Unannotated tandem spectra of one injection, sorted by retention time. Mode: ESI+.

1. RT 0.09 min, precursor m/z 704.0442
```
644.017[999]
645.014[206]
602.005[150]
582.016[60]
518.003[55]
298.000[54]
```

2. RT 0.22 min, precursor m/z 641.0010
```
300.896[999]
232.908[854]
164.920[399]
306.850[220]
191.075[200]
368.876[199]
302.891[126]
226.951[95]
448.777[94]
436.876[73]
311.919[69]
158.962[61]
366.809[57]
233.905[49]
368.816[49]
516.777[49]
177.062[46]
584.754[43]
510.748[42]
138.052[42]
200.044[41]
308.850[39]
370.895[39]
510.819[36]
218.926[35]
301.907[35]
234.903[35]
217.912[34]
502.787[32]
120.006[31]
512.845[30]
232.866[30]
```

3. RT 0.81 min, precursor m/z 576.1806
```
188.070[999]
196.059[639]
121.028[468]
205.098[137]
146.060[136]
189.071[101]
122.031[73]
159.090[33]
197.064[30]
```

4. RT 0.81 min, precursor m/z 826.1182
```
622.029[999]
188.070[455]
623.031[165]
205.097[107]
189.074[38]
146.059[34]
```

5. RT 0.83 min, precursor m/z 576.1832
```
188.070[999]
196.060[521]
121.027[468]
205.097[165]
146.059[123]
189.072[114]
122.031[58]
197.063[57]
159.089[39]
```

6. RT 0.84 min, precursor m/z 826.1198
```
622.029[999]
188.070[420]
623.031[132]
205.098[100]
189.073[45]
146.059[30]
```

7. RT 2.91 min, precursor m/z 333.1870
```
333.189[999]
234.044[156]
216.034[68]
212.106[57]
198.022[54]
179.052[38]
331.207[34]
177.078[33]
252.995[32]
216.134[30]
242.920[29]
```

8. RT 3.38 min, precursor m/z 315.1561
```
251.080[999]
233.071[762]
207.053[689]
277.093[625]
181.037[478]
189.044[448]
225.072[349]
293.144[341]
163.029[298]
181.020[298]
179.024[261]
145.019[238]
303.116[186]
258.084[184]
211.054[170]
100.990[166]
159.092[157]
259.087[155]
171.026[147]
278.101[143]
237.070[142]
252.092[140]
136.079[139]
119.084[135]
167.020[126]
144.064[119]
183.078[116]
110.073[115]
```

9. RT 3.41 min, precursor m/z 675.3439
```
129.101[999]
213.088[572]
226.119[393]
244.129[334]
240.132[305]
344.122[203]
185.090[190]
544.200[160]
260.195[152]
216.132[136]
84.079[122]
585.247[122]
247.069[112]
201.089[94]
227.068[94]
215.138[93]
258.153[92]
225.122[83]
519.296[81]
391.199[80]
415.163[78]
672.315[77]
209.081[75]
203.084[74]
181.093[71]
405.209[71]
171.113[70]
197.127[68]
484.199[67]
591.373[66]
345.135[64]
219.085[63]
516.221[63]
337.146[62]
102.057[60]
355.167[60]
```

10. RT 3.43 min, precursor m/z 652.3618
```
244.165[999]
325.188[663]
143.116[633]
493.203[576]
568.344[550]
465.211[453]
169.134[452]
231.098[444]
310.213[444]
356.143[438]
358.207[399]
197.127[386]
569.341[372]
639.375[372]
171.113[350]
494.205[347]
110.072[339]
245.167[324]
424.147[316]
227.102[315]
129.102[298]
183.147[239]
211.147[224]
199.106[222]
341.181[220]
302.138[212]
147.112[192]
345.166[176]
221.102[172]
162.102[170]
331.173[168]
378.135[159]
232.096[157]
311.223[155]
564.263[152]
209.090[151]
```

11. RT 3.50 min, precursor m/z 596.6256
```
263.137[999]
155.081[659]
110.071[588]
213.087[539]
127.085[331]
143.117[304]
310.138[253]
264.143[227]
421.180[175]
492.225[173]
350.149[170]
381.215[151]
147.048[143]
367.160[139]
372.163[127]
86.090[116]
382.189[113]
301.130[112]
466.231[109]
136.070[105]
185.094[100]
415.198[97]
280.146[97]
284.166[96]
464.212[91]
209.104[86]
443.212[85]
438.242[78]
352.126[77]
156.082[76]
214.083[73]
418.205[72]
236.122[70]
450.717[69]
311.139[68]
465.217[67]
```

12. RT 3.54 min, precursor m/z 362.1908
```
251.079[999]
233.074[799]
277.094[791]
207.057[458]
133.087[419]
163.026[415]
148.041[392]
359.673[384]
181.034[376]
225.161[372]
277.061[349]
241.108[325]
167.024[309]
271.141[302]
```

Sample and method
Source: Homo sapiens
MS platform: maXis
Run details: material: plasma
Dataset: S aureus infection biomarkers
Tags: GNPS, Metabolomics, plasma, human
MassIVE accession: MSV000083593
